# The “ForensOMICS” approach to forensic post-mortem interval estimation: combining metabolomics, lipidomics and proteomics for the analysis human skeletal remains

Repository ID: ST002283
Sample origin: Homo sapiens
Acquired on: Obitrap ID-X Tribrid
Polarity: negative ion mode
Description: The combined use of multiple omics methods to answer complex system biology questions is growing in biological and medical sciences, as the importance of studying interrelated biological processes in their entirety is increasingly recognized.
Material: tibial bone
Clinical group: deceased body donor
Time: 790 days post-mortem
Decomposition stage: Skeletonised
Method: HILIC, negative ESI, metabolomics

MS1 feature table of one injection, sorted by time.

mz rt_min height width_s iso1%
606.322 7.10 5.9e4 11 -
622.462 7.10 5.4e4 8 50
422.111 7.10 3.0e4 9 -
636.823 7.10 2.6e4 12 -
623.498 7.11 1.1e5 5 34
600.474 7.11 1.0e5 6 41
570.337 7.11 1.0e5 8 -
559.305 7.11 5.7e4 6 -
627.492 7.11 5.1e4 5 -
572.341 7.11 3.4e4 10 -
904.615 7.11 3.2e4 5 -
406.305 7.11 3.0e4 14 -
578.807 7.11 2.6e4 9 -
445.219 7.12 9.5e4 6 -
558.463 7.12 9.1e4 5 45
527.287 7.12 8.4e4 8 31
607.512 7.12 7.8e4 6 -
643.549 7.12 7.4e4 5 42
585.482 7.12 6.9e4 4 43
708.524 7.12 6.5e4 5 55
520.848 7.12 5.1e4 8 -
683.504 7.12 4.7e4 6 41
460.308 7.12 3.9e4 5 -
451.268 7.12 3.8e4 5 -
536.279 7.12 3.7e4 5 -
633.521 7.12 3.6e4 4 -
505.349 7.12 3.6e4 3 -
494.150 7.12 3.5e4 12 46
606.427 7.12 3.4e4 3 -
687.430 7.12 3.3e4 20 -
453.924 7.12 2.9e4 8 -
790.403 7.12 2.9e4 10 -
562.304 7.12 2.4e4 7 -
724.598 7.12 2.3e4 5 -
912.603 7.12 2.3e4 17 89
732.437 7.13 1.3e5 12 -
485.271 7.13 1.3e5 4 36
688.389 7.13 1.3e5 14 -
421.297 7.13 1.2e5 6 27
445.258 7.13 9.4e4 73 -
616.455 7.13 9.1e4 5 39
411.268 7.13 6.5e4 6 -
616.504 7.13 6.3e4 5 -
753.544 7.13 6.2e4 7 -
380.271 7.13 5.4e4 29 -
477.267 7.13 5.2e4 3 -
463.326 7.13 4.8e4 15 33
676.391 7.13 4.6e4 16 -
807.426 7.13 4.6e4 8 -
840.563 7.13 4.4e4 8 74
536.197 7.13 4.4e4 9 54
447.216 7.13 4.1e4 4 -
471.279 7.13 3.9e4 5 -
625.448 7.13 3.6e4 5 -
397.087 7.13 3.6e4 9 -
472.238 7.13 3.5e4 5 -
823.613 7.13 3.2e4 5 -
660.539 7.13 3.0e4 3 -
714.841 7.13 3.0e4 27 -
531.349 7.13 2.9e4 3 -
655.361 7.13 2.9e4 10 -
477.156 7.13 2.8e4 5 -
379.350 7.13 2.8e4 4 -
833.447 7.13 2.8e4 3 -
634.343 7.13 2.8e4 11 -
808.624 7.13 2.8e4 12 -
739.535 7.13 2.7e4 9 -
494.450 7.13 2.6e4 6 -
582.819 7.13 2.6e4 8 108
488.294 7.13 2.5e4 7 -
756.462 7.13 2.5e4 5 -
760.524 7.13 2.5e4 6 -
719.566 7.13 2.3e4 8 -
884.733 7.13 2.3e4 3 -
431.190 7.14 7.6e4 6 37
578.866 7.14 6.5e4 55 -
390.890 7.14 5.9e4 11 -
588.836 7.14 5.5e4 11 -
377.299 7.14 5.5e4 5 -
586.324 7.14 4.7e4 8 -
384.873 7.14 4.6e4 32 -
571.335 7.14 4.3e4 7 -
458.877 7.14 4.1e4 9 -
844.630 7.14 3.8e4 6 -
556.878 7.14 3.3e4 14 -
734.628 7.14 3.2e4 4 -
375.209 7.14 2.9e4 4 -
488.891 7.14 2.8e4 15 -
375.255 7.14 2.8e4 13 -
584.823 7.14 2.6e4 9 -
774.801 7.14 2.5e4 5 -
604.869 7.14 2.4e4 5 -
598.852 7.14 2.4e4 19 -
858.572 7.14 2.4e4 4 -
730.825 7.14 2.4e4 6 -
681.505 7.15 1.1e5 5 47
534.282 7.15 7.4e4 6 36
438.287 7.15 6.8e4 6 -
600.373 7.15 6.7e4 19 -
561.301 7.15 6.6e4 7 -
644.379 7.15 6.0e4 11 36
646.854 7.15 5.0e4 34 -
618.351 7.15 4.6e4 12 44
377.243 7.15 4.5e4 45 -
612.388 7.15 4.3e4 6 44
755.543 7.15 3.9e4 8 42
656.822 7.15 3.8e4 12 -
377.248 7.15 3.6e4 12 -
878.600 7.15 3.6e4 6 77
746.577 7.15 3.5e4 3 -
866.588 7.15 3.4e4 8 -
608.319 7.15 3.2e4 14 -
594.853 7.15 3.2e4 17 -
634.820 7.15 3.2e4 9 -
920.707 7.15 2.8e4 9 52
730.545 7.15 2.8e4 5 -
523.235 7.15 2.7e4 7 -
489.285 7.15 2.4e4 38 -
650.805 7.15 2.3e4 11 -
588.895 7.16 1.2e5 55 -
590.489 7.16 1.1e5 4 36
617.508 7.16 9.7e4 4 39
686.427 7.16 8.6e4 11 -
626.534 7.16 7.4e4 5 49
795.592 7.16 7.0e4 6 62
780.563 7.16 6.8e4 6 64
822.611 7.16 6.7e4 5 -
640.837 7.16 5.6e4 25 -
708.824 7.16 4.5e4 12 -
599.327 7.16 4.4e4 8 -
718.363 7.16 3.6e4 8 -
651.368 7.16 3.3e4 13 -
643.524 7.16 3.0e4 6 -
802.583 7.16 2.8e4 7 -
611.381 7.16 2.8e4 9 -
562.821 7.16 2.8e4 5 -
690.390 7.16 2.7e4 15 -
755.459 7.16 2.6e4 33 -
706.817 7.16 2.5e4 8 -
413.265 7.16 2.5e4 6 -
714.781 7.16 2.5e4 5 -
380.861 7.16 2.5e4 43 -
469.127 7.17 3.0e4 11 -
698.410 7.18 3.0e4 7 -
692.852 7.18 2.5e4 48 -
572.850 7.19 7.8e4 48 -
792.795 7.19 2.8e4 10 -
658.288 7.19 2.5e4 5 -
633.501 7.20 8.4e4 8 -
773.376 7.20 8.1e4 4 44
519.388 7.20 5.3e4 11 -
659.448 7.20 5.0e4 7 50
637.321 7.20 3.4e4 11 -
727.531 7.20 3.3e4 12 -
451.309 7.21 1.2e5 39 -
583.430 7.21 6.4e4 7 50
587.502 7.22 1.0e5 6 47
730.327 7.22 6.5e4 9 52
582.435 7.23 9.1e4 7 -
690.505 7.24 3.0e4 7 -
361.124 7.24 2.6e4 24 -
552.388 7.25 5.5e4 5 -
602.413 7.25 2.6e4 5 -
723.477 7.25 2.3e4 5 -
605.334 7.26 6.4e4 19 -
604.412 7.26 4.2e4 4 -
696.459 7.26 3.6e4 6 -
535.399 7.26 3.2e4 6 -
525.369 7.26 9.9e4 7 37
649.371 7.26 7.2e4 30 -
603.385 7.26 2.7e4 7 -
680.475 7.26 2.7e4 5 -
522.486 7.27 2.9e4 4 -
862.605 7.27 2.8e4 4 -
552.497 7.28 1.2e5 5 26
865.580 7.28 4.2e4 11 -
627.445 7.28 2.5e4 5 62
757.559 7.30 2.4e4 15 -
637.514 7.31 5.4e4 5 49
756.351 7.31 2.5e4 11 -
665.473 7.32 2.6e4 3 -
536.882 7.32 2.4e4 46 -
710.627 7.32 2.4e4 9 -
790.557 7.32 3.2e4 5 79
868.573 7.32 2.8e4 5 -
638.453 7.33 4.1e4 8 35
940.644 7.34 1.2e5 6 47
762.454 7.34 5.6e4 28 -
565.444 7.34 4.9e4 6 30
1165.791 7.34 4.4e4 6 71
919.597 7.34 3.7e4 23 -
799.425 7.34 3.4e4 18 -
887.461 7.34 3.0e4 12 -
878.552 7.34 3.0e4 31 -
702.505 7.34 2.9e4 7 -
618.472 7.34 2.5e4 7 -
642.834 7.35 2.6e4 21 -
606.338 7.35 2.4e4 5 -
934.643 7.36 1.3e5 6 55
1175.821 7.36 3.1e4 7 97
708.485 7.37 3.8e4 5 47
1002.630 7.37 3.2e4 5 -
549.486 7.38 7.4e4 6 44
611.498 7.38 4.3e4 6 46
483.326 7.39 1.2e5 31 -
584.479 7.39 7.8e4 6 -
421.278 7.39 4.0e4 18 -
845.414 7.39 3.9e4 14 68
572.479 7.39 3.7e4 5 -
1191.808 7.39 2.3e4 5 117
763.457 7.40 3.0e4 26 -
801.562 7.41 4.0e4 5 45
831.560 7.41 3.1e4 18 -
723.407 7.41 2.6e4 15 -
394.890 7.41 2.3e4 28 -
441.279 7.43 4.1e4 21 -
370.159 7.43 2.7e4 8 -
901.539 7.44 4.0e4 6 -
969.526 7.44 2.7e4 4 -
613.517 7.45 1.3e5 8 43
765.570 7.45 9.6e4 8 58
979.555 7.45 8.9e4 6 49
1041.525 7.45 4.2e4 5 61
827.558 7.45 3.7e4 4 -
1115.530 7.45 3.6e4 6 66
1109.511 7.45 3.3e4 6 -
792.584 7.45 3.3e4 4 52
1160.234 7.46 5.6e4 7 -
833.553 7.46 5.4e4 6 60
1047.542 7.46 5.4e4 6 55
973.538 7.46 5.4e4 6 52
715.570 7.46 5.0e4 6 63
798.424 7.46 4.4e4 13 -
905.551 7.47 7.1e4 5 49
804.573 7.47 7.1e4 5 58
902.745 7.47 5.6e4 5 62
690.426 7.47 2.7e4 12 -
556.377 7.47 2.6e4 4 -
724.398 7.48 3.9e4 10 48
605.476 7.48 2.8e4 7 -
783.575 7.49 6.6e4 24 -
561.345 7.49 3.3e4 10 -
383.144 7.49 2.5e4 19 -
440.284 7.49 2.9e4 19 -
689.424 7.51 1.1e5 11 -
1159.234 7.51 5.1e4 6 -
880.661 7.51 2.5e4 13 -
775.485 7.51 2.4e4 22 -
625.260 7.51 2.4e4 15 -
560.347 7.51 1.0e5 30 -
726.385 7.51 7.7e4 34 -
517.298 7.51 7.0e4 24 -
947.803 7.51 6.9e4 3 53
1161.233 7.51 6.7e4 5 44
536.393 7.51 6.6e4 5 -
687.542 7.51 4.3e4 5 49
751.409 7.51 4.2e4 14 70
477.342 7.51 3.6e4 8 -
886.460 7.51 3.4e4 14 -
840.470 7.51 3.2e4 14 63
739.535 7.51 3.2e4 11 -
788.586 7.51 2.8e4 5 -
748.429 7.51 2.8e4 38 -
720.504 7.51 2.6e4 3 -
611.450 7.51 2.5e4 6 -
760.524 7.51 2.4e4 17 -
756.350 7.51 2.4e4 11 -
439.281 7.52 9.5e4 29 -
827.625 7.52 6.8e4 12 61
898.576 7.52 3.3e4 6 -
627.445 7.52 2.6e4 7 -
395.906 7.53 3.2e4 13 -
807.426 7.53 2.6e4 9 65
892.615 7.54 3.9e4 4 65
448.848 7.54 2.6e4 7 -
811.452 7.55 6.1e4 6 55
583.389 7.55 2.7e4 4 -
869.596 7.56 5.0e4 7 48
690.505 7.56 3.0e4 5 -
553.329 7.56 2.5e4 23 -
937.582 7.56 2.4e4 7 -
510.879 7.57 8.3e4 71 -
844.943 7.57 3.1e4 3 -
562.821 7.57 2.8e4 7 -
563.429 7.57 2.8e4 3 -
776.811 7.57 2.7e4 15 -
810.950 7.58 7.0e4 4 48
570.507 7.58 4.1e4 6 46
673.392 7.58 3.5e4 7 -
387.095 7.58 2.8e4 5 -
624.865 7.58 2.6e4 8 -
560.479 7.58 2.4e4 4 -
1138.278 7.59 4.5e4 5 114
778.461 7.59 3.8e4 6 -
1112.244 7.59 2.8e4 3 -
644.848 7.60 8.1e4 34 -
702.807 7.61 2.7e4 10 -
574.847 7.61 2.5e4 21 -
770.794 7.61 2.5e4 21 -
853.640 7.62 7.7e4 8 54
874.611 7.62 3.0e4 10 -
629.416 7.62 2.7e4 3 -
498.846 7.62 2.5e4 41 -
543.439 7.63 5.9e4 10 -
722.406 7.63 3.9e4 28 -
463.894 7.63 2.4e4 25 -
720.407 7.64 7.8e4 27 -
409.289 7.64 2.7e4 5 -
936.658 7.64 2.4e4 3 -
601.523 7.65 3.7e4 2 -
506.860 7.65 3.2e4 56 -
568.836 7.65 2.6e4 14 -
617.509 7.66 4.5e4 3 -
764.453 7.66 2.8e4 24 -
590.489 7.67 1.1e5 4 40
570.464 7.67 6.3e4 4 -
597.483 7.67 4.3e4 7 -
784.578 7.67 3.3e4 7 -
518.300 7.67 2.3e4 6 -
650.865 7.68 1.1e5 23 -
742.535 7.68 5.5e4 5 51
566.833 7.68 2.9e4 24 -
808.623 7.68 2.7e4 8 -
832.563 7.68 2.7e4 5 -
792.857 7.68 2.4e4 7 -
656.883 7.69 6.8e4 11 -
886.750 7.69 4.9e4 4 -
500.850 7.69 2.9e4 15 -
498.914 7.69 2.6e4 43 -
685.423 7.70 6.5e4 7 -
577.486 7.70 6.2e4 6 -
653.504 7.70 4.0e4 5 -
622.474 7.70 3.9e4 2 -
608.504 7.71 5.0e4 2 -
420.905 7.71 3.4e4 3 -
620.535 7.71 3.2e4 6 -
830.685 7.72 9.6e4 5 61
718.853 7.72 6.8e4 23 -
664.415 7.72 4.8e4 5 -
707.592 7.72 4.5e4 7 -
618.351 7.72 4.2e4 11 -
837.615 7.72 3.8e4 15 -
1138.010 7.72 3.7e4 8 -
724.808 7.72 3.4e4 4 -
1082.000 7.72 3.4e4 5 -
734.521 7.72 3.2e4 6 -
537.899 7.72 2.8e4 5 -
700.492 7.72 1.1e5 6 27
579.546 7.72 9.1e4 3 -
708.453 7.72 6.0e4 6 -
568.630 7.72 5.0e4 4 -
487.377 7.72 4.0e4 14 -
654.438 7.72 3.2e4 4 -
854.826 7.72 2.8e4 4 -
587.514 7.73 7.3e4 3 -
576.370 7.73 4.0e4 5 -
620.462 7.73 2.7e4 6 -
640.466 7.74 1.2e5 5 35
712.836 7.74 7.9e4 20 -
724.440 7.74 4.8e4 5 -
1137.008 7.74 3.7e4 7 -
583.686 7.74 3.3e4 4 -
710.452 7.74 2.8e4 4 -
582.346 7.75 8.5e4 6 -
690.532 7.75 7.9e4 7 -
786.839 7.75 5.6e4 9 -
954.652 7.75 4.0e4 9 -
452.860 7.75 4.0e4 21 -
792.427 7.75 4.0e4 4 -
690.390 7.75 3.4e4 8 -
704.520 7.75 2.7e4 5 -
658.365 7.75 2.6e4 26 -
611.381 7.75 2.6e4 6 -
714.841 7.75 2.5e4 8 -
576.861 7.76 1.0e5 46 -
772.592 7.76 1.0e5 5 51
619.429 7.76 9.9e4 7 -
845.596 7.76 6.5e4 4 54
780.822 7.76 6.0e4 4 -
495.361 7.76 4.0e4 4 -
724.869 7.76 3.9e4 9 -
848.809 7.76 3.8e4 6 -
464.876 7.76 3.0e4 21 -
420.904 7.76 2.8e4 4 -
526.867 7.76 2.7e4 4 -
574.848 7.77 2.7e4 5 -
913.597 7.78 2.9e4 10 -
562.822 7.78 2.4e4 3 -
634.516 7.78 7.3e4 4 56
650.366 7.78 5.4e4 11 -
831.560 7.78 5.3e4 6 -
955.650 7.78 3.0e4 10 -
840.470 7.78 2.7e4 9 -
1136.004 7.79 4.2e4 3 -
874.610 7.79 3.1e4 2 -
498.913 7.79 2.8e4 5 -
642.835 7.79 2.7e4 2 -
468.895 7.79 2.7e4 47 -
492.896 7.79 2.6e4 20 -
658.560 7.79 2.4e4 4 -
